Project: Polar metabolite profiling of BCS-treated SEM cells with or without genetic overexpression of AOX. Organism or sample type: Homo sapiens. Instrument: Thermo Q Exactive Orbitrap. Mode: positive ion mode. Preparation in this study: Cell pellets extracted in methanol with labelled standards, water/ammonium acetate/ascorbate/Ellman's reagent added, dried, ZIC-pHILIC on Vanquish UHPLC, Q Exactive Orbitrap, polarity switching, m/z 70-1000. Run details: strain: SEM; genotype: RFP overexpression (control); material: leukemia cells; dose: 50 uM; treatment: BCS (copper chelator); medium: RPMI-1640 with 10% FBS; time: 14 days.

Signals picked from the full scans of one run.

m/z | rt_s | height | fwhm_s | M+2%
569.052 | 627 | 8.0e4 | 20 | -
490.072 | 627 | 6.3e4 | 8 | -
347.227 | 627 | 5.4e4 | 9 | -
120.966 | 627 | 4.5e4 | 9 | -
325.091 | 627 | 4.1e4 | 8 | -
283.044 | 628 | 3.1e5 | 12 | -
232.140 | 628 | 1.4e5 | 14 | -
262.102 | 628 | 1.1e5 | 33 | -
343.010 | 628 | 9.1e4 | 11 | -
364.992 | 628 | 5.4e4 | 6 | -
221.003 | 628 | 4.6e4 | 11 | -
164.008 | 630 | 4.2e5 | 14 | -
220.003 | 630 | 1.6e5 | 18 | -
305.026 | 630 | 1.6e5 | 12 | -
146.165 | 630 | 1.0e5 | 14 | -
185.990 | 630 | 8.6e4 | 11 | -
205.034 | 630 | 6.5e4 | 14 | -
172.169 | 630 | 3.8e4 | 24 | -
87.044 | 631 | 5.2e4 | 331 | -
180.044 | 631 | 3.9e4 | 26 | -
84.044 | 633 | 5.1e5 | 11 | -
258.109 | 633 | 3.5e5 | 11 | -
104.107 | 633 | 3.2e5 | 24 | -
221.076 | 633 | 2.4e5 | 17 | -
164.103 | 633 | 1.7e5 | 11 | -
89.107 | 633 | 8.0e4 | 29 | -
176.139 | 633 | 4.9e4 | 32 | -
164.084 | 634 | 1.4e5 | 50 | -
245.112 | 634 | 1.1e5 | 9 | -
207.159 | 634 | 4.8e4 | 452 | -
193.158 | 634 | 4.2e4 | 386 | -
314.073 | 636 | 2.0e5 | 11 | -
164.091 | 636 | 7.1e4 | 44 | -
402.053 | 636 | 7.0e4 | 8 | -
353.112 | 636 | 4.9e4 | 18 | -
71.085 | 636 | 3.9e4 | 15 | -
335.072 | 637 | 5.6e5 | 11 | -
333.085 | 637 | 4.0e5 | 14 | -
132.065 | 637 | 3.8e5 | 11 | -
321.091 | 637 | 3.8e5 | 6 | -
